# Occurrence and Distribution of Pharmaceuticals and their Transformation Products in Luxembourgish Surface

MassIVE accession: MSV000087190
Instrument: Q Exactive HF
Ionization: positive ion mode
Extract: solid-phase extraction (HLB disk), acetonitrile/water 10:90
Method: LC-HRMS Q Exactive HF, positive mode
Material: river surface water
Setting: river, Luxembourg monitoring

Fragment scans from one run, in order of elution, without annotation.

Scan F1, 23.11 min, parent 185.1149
139.0424 [93] 143.0856 [72] 157.1016 [191] 185.1153 [999]

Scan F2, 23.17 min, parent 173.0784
116.9663 [59] 130.9820 [89] 144.9977 [105] 156.9978 [64] 159.0134 [999] 173.0788 [455]

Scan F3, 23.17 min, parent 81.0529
54.0422 [9] 63.0067 [36] 64.0145 [7] 65.9937 [111] 79.0543 [19] 81.0530 [999]

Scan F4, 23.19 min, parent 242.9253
80.8889 [64] 82.1101 [62] 82.9698 [59] 105.0337 [135] 106.9507 [472] 162.0591 [67] 180.0634 [999] 197.0899 [225] 208.1917 [147] 208.2012 [97] 215.1065 [82]

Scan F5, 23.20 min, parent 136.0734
66.9368 [180] 91.0543 [193] 127.0309 [189] 136.0759 [999]

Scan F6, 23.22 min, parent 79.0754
61.0108 [330] 62.0186 [80] 62.9901 [36] 63.9979 [999]

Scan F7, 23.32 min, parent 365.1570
126.0530 [73] 142.0571 [38] 185.0424 [127] 203.0527 [223] 208.2424 [92] 211.9853 [42] 223.0213 [37] 262.2142 [49] 284.0800 [49] 307.2725 [78] 365.1553 [999]

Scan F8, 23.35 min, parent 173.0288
116.9664 [60] 130.9820 [99] 144.9977 [104] 156.9978 [53] 159.0134 [999] 173.0291 [255]

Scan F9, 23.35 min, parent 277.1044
63.0771 [58] 119.1238 [66] 235.1684 [91] 277.1032 [999]

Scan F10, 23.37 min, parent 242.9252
85.8873 [73] 105.0338 [129] 106.9508 [603] 134.8689 [63] 137.9284 [79] 180.0632 [999] 197.0896 [388]

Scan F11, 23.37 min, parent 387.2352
91.0577 [7] 102.1378 [6] 140.0027 [6] 170.9795 [15] 208.8557 [11] 208.8651 [7] 248.1106 [6] 315.1786 [13] 329.1942 [14] 362.8216 [6] 387.2361 [999]

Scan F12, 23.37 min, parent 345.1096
62.9820 [45] 70.9512 [35] 85.9334 [31] 208.2005 [88] 242.9264 [30] 270.7301 [32] 273.1309 [37] 273.1674 [999] 313.1745 [41]

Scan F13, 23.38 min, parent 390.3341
208.7924 [59] 257.9084 [30] 360.2986 [59] 360.3237 [999]

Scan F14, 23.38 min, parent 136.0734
127.8815 [145] 136.0758 [999]

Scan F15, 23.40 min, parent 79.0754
61.0109 [336] 62.0187 [82] 62.9901 [36] 63.9979 [999]

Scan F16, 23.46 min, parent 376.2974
62.0422 [679] 62.9383 [723] 86.0674 [999] 131.9500 [792] 143.8534 [755] 191.8231 [911] 258.9754 [794]

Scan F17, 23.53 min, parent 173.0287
116.9663 [50] 130.9821 [92] 144.9978 [104] 156.9977 [56] 159.0134 [999] 173.0290 [272]

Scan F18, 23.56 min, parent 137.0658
64.0846 [660] 81.0700 [999] 130.8966 [547]

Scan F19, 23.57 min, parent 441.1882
65.9335 [86] 76.1017 [90] 82.0639 [98] 82.1095 [82] 90.9767 [96] 109.9538 [76] 134.1180 [92] 171.0052 [311] 178.9458 [173] 189.0161 [98] 222.8761 [86] 235.1984 [85] 249.8144 [98] 315.1570 [999] 359.2879 [83] 421.7218 [90] 441.1847 [276]

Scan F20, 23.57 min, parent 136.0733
75.0604 [172] 82.8962 [239] 136.0758 [999]

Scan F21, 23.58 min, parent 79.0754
61.0108 [339] 62.0187 [80] 62.9901 [35] 63.9979 [999]

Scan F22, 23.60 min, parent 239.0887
89.0598 [34] 170.9797 [152] 195.1047 [47] 200.2183 [27] 239.0893 [999]

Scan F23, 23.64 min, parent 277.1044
76.0776 [77] 128.0415 [77] 159.0939 [84] 179.1431 [122] 252.0591 [80] 261.7389 [82] 270.1621 [87] 277.1029 [999]

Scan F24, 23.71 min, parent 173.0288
116.9663 [58] 130.9820 [99] 144.9977 [120] 156.9977 [56] 159.0134 [999] 173.0291 [267]

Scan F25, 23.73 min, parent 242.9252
50.0355 [118] 73.9316 [119] 105.0336 [200] 106.9508 [897] 163.0444 [98] 166.1153 [121] 180.0632 [999] 187.1113 [113] 197.0897 [185] 215.1070 [129]

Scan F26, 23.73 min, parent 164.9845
86.9928 [55] 101.0085 [117] 105.0034 [124] 119.0191 [999] 123.0140 [31] 133.0347 [294] 137.0297 [290] 151.0455 [95]

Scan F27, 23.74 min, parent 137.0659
67.0544 [829] 92.0344 [999] 95.0272 [788]

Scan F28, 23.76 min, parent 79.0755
61.0109 [329] 62.0187 [80] 62.9901 [34] 63.9979 [999]

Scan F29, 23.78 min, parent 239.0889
57.9109 [23] 89.0600 [27] 89.1009 [24] 89.8977 [26] 94.1229 [25] 170.9798 [140] 180.2343 [33] 195.1049 [35] 217.9549 [25] 239.0896 [999]

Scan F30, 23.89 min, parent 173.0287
116.9664 [48] 130.9821 [91] 144.9977 [114] 156.9977 [69] 159.0134 [999] 173.0291 [254]

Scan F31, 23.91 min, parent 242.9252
86.0090 [75] 105.0338 [182] 106.9507 [520] 173.1750 [59] 180.0633 [999] 184.2035 [67] 197.0897 [330] 213.1718 [59] 214.1290 [61]

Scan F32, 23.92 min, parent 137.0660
58.9255 [999] 62.0119 [935] 64.9006 [823] 90.8611 [865]

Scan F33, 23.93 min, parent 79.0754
61.0109 [330] 62.0187 [82] 62.9901 [33] 63.9979 [999]

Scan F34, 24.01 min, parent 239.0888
57.0705 [25] 72.9632 [27] 82.9355 [28] 90.9769 [29] 170.9794 [168] 211.0121 [61] 236.7874 [31] 239.0894 [999]

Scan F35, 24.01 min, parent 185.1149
50.9554 [39] 81.9151 [38] 82.0306 [42] 87.0365 [40] 94.0204 [42] 111.9789 [43] 129.0182 [42] 139.0423 [85] 143.0857 [75] 153.0642 [48] 153.0887 [46] 157.1013 [109] 175.0471 [48] 185.1152 [999]

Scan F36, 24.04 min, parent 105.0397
53.0389 [257] 58.9981 [324] 61.0651 [649] 68.0760 [283] 77.0086 [848] 79.0543 [553] 85.8664 [274] 91.0242 [999] 95.0495 [929]

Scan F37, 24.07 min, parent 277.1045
54.0698 [61] 61.0837 [49] 62.9821 [64] 95.0494 [68] 112.0051 [58] 128.9625 [55] 135.1166 [64] 179.1434 [67] 277.1033 [999]

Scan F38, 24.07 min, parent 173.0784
116.9664 [46] 130.9820 [89] 144.9977 [108] 156.9977 [60] 159.0134 [999] 173.0787 [446]

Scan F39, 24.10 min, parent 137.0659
82.0605 [733] 91.8734 [731] 95.0857 [999] 113.0396 [790]

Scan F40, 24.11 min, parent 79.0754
61.0109 [331] 62.0187 [86] 62.9901 [37] 63.9979 [999]

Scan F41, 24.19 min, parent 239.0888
60.0289 [26] 70.0948 [24] 76.0223 [26] 90.9769 [36] 96.0856 [24] 99.9456 [27] 114.0576 [24] 118.0675 [24] 127.0489 [27] 159.9635 [22] 170.9797 [132] 211.0125 [60] 224.2143 [25] 225.0279 [27] 239.0893 [999]

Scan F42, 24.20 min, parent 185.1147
129.0182 [63] 139.0425 [54] 143.0854 [73] 157.1016 [93] 185.1150 [999]

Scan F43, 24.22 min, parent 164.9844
68.9822 [31] 86.9928 [59] 101.0085 [135] 105.0034 [119] 119.0191 [999] 123.0139 [32] 133.0347 [323] 137.0296 [296] 151.0453 [89]

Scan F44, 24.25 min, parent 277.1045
52.0720 [47] 64.9053 [49] 69.0699 [64] 72.0782 [46] 83.0858 [57] 93.0698 [56] 95.0493 [70] 174.8118 [54] 179.1427 [55] 208.8827 [59] 235.1694 [69] 277.1030 [999]

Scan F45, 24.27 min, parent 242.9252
105.0340 [109] 106.9506 [703] 171.1625 [109] 180.0633 [999] 187.1116 [84] 197.0901 [318] 204.1110 [83] 209.1593 [154]

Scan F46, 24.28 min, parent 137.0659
56.0856 [707] 56.0872 [855] 57.0615 [723] 71.0595 [734] 82.0828 [898] 89.8631 [890] 91.0242 [999]

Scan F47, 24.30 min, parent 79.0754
61.0109 [335] 62.0187 [82] 62.9901 [35] 63.9979 [999]

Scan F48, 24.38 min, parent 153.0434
88.9529 [50] 91.9404 [30] 93.0218 [90] 104.9483 [643] 106.9639 [999] 107.0374 [77] 111.0323 [44] 116.9483 [61] 118.9640 [209] 120.9796 [489] 122.9588 [160] 124.9745 [72] 125.0392 [78] 125.0478 [41] 134.9589 [103] 136.9745 [79] 138.9902 [36] 139.0424 [30]

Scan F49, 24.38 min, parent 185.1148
81.9697 [41] 88.9528 [125] 95.0857 [46] 103.0481 [51] 112.9883 [47] 126.0525 [44] 129.0700 [58] 139.0421 [62] 143.0855 [73] 156.9296 [49] 157.1012 [132] 185.1153 [999]

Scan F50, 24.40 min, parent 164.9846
86.9928 [58] 101.0085 [117] 105.0034 [124] 119.0191 [999] 123.0140 [39] 133.0347 [336] 137.0297 [312] 151.0454 [110]

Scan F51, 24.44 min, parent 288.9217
90.9768 [999] 220.9347 [78]

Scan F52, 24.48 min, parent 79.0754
61.0109 [347] 62.0187 [82] 62.9901 [38] 63.9979 [999]

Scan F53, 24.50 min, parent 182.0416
83.0857 [51] 84.9599 [999] 85.9274 [38] 85.9631 [371] 100.1121 [43] 102.1374 [42] 102.9704 [202] 103.9737 [75] 116.9859 [91] 117.9894 [50] 134.9967 [74] 136.0002 [74] 150.0268 [114] 164.0424 [70]

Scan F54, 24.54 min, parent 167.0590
56.9650 [999] 70.9806 [795] 74.9754 [63] 84.9598 [280] 88.9911 [473] 102.9705 [38] 103.0067 [91] 107.0016 [189] 116.9860 [36] 121.0169 [334] 135.0323 [77] 139.0274 [72]

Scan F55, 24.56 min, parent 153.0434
56.9650 [123] 70.9805 [81] 88.9527 [345] 88.9911 [44] 93.0217 [62] 104.9483 [628] 106.9638 [999] 107.0373 [50] 116.9482 [52] 118.9639 [210] 120.9795 [520] 122.9588 [156] 124.9743 [78] 125.0391 [152] 125.0474 [32] 134.9588 [95] 136.9745 [79] 138.9900 [42]

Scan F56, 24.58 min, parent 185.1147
88.9527 [999] 106.9634 [138] 120.9790 [99] 124.9738 [40] 138.9895 [136] 139.0425 [81] 153.0051 [63] 157.1016 [103] 185.1152 [579]

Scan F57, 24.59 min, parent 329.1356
62.9819 [19] 95.0527 [17] 101.0692 [15] 129.0181 [34] 157.0130 [15] 194.9199 [43] 209.0735 [41] 271.1509 [22] 271.8957 [20] 297.0460 [19] 309.1461 [17] 315.1827 [17] 329.1358 [999]

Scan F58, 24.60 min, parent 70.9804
50.9927 [58] 55.1117 [51] 56.9651 [999] 70.9805 [438]

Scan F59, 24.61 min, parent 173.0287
116.9663 [52] 130.9820 [93] 144.9977 [100] 156.9977 [58] 159.0134 [999] 173.0291 [255]

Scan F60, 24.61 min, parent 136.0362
71.9520 [999] 76.9926 [53] 78.1055 [58] 91.0543 [111]

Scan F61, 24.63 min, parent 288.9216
90.9768 [999] 220.9347 [76]

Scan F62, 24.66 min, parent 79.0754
61.0109 [333] 62.0187 [82] 62.9901 [32] 63.9979 [999]

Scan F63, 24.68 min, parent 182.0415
84.9599 [999] 85.9632 [324] 100.1121 [35] 102.9705 [164] 103.9740 [60] 116.9860 [85] 117.9896 [65] 120.9812 [36] 134.9968 [92] 136.0004 [46]

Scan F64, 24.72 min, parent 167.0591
56.9650 [999] 70.9805 [975] 74.9755 [54] 84.9598 [415] 88.9911 [524] 102.9705 [47] 103.0067 [92] 107.0017 [165] 116.9862 [46] 121.0170 [195] 134.9966 [36] 135.0324 [37] 139.0274 [46]

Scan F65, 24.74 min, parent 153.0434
56.9650 [204] 70.9806 [209] 88.9527 [697] 88.9911 [92] 93.0217 [43] 104.9483 [696] 106.9638 [999] 107.0373 [36] 116.9482 [68] 118.9639 [210] 120.9795 [445] 122.9588 [114] 124.9744 [49] 125.0391 [363] 134.9588 [101] 136.9745 [49] 139.0423 [36] 139.0547 [35]

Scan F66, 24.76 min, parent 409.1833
50.0789 [14] 62.0750 [14] 80.9479 [51] 90.9767 [25] 110.0338 [40] 116.0759 [17] 210.0863 [47] 214.9174 [78] 232.9283 [247] 246.9442 [65] 250.9388 [208] 259.7399 [15] 264.9547 [36] 341.1157 [28] 354.0302 [15] 409.1837 [999]

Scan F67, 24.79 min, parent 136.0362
58.0612 [43] 71.9521 [999] 91.0546 [56]

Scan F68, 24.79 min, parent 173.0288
116.9663 [51] 130.9820 [95] 144.9977 [111] 156.9978 [63] 159.0133 [999] 173.0291 [271]

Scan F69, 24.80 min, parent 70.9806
56.9651 [999] 70.9806 [513]

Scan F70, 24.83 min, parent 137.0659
67.0546 [999]

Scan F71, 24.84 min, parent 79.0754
61.0108 [340] 62.0187 [84] 62.9901 [35] 63.9979 [999]

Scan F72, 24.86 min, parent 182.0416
84.9598 [999] 85.9632 [365] 102.9704 [132] 103.9735 [46] 116.9860 [109] 117.9892 [60] 120.9811 [51] 134.9968 [59] 135.9999 [55] 149.0122 [32]

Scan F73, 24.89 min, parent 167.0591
56.9650 [999] 70.9805 [984] 74.9754 [54] 84.9598 [563] 88.9911 [491] 102.9704 [72] 103.0067 [84] 107.0017 [141] 116.9860 [70] 121.0171 [188] 134.9966 [43] 139.0277 [33]

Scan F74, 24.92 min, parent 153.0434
56.9650 [327] 70.9805 [349] 88.9527 [697] 88.9911 [149] 93.0217 [31] 104.9482 [665] 106.9638 [999] 111.0233 [62] 116.9482 [70] 118.9639 [191] 120.9795 [410] 122.9588 [102] 124.9742 [43] 125.0390 [622] 134.9588 [95] 136.9744 [42] 139.0423 [39] 139.0546 [64]
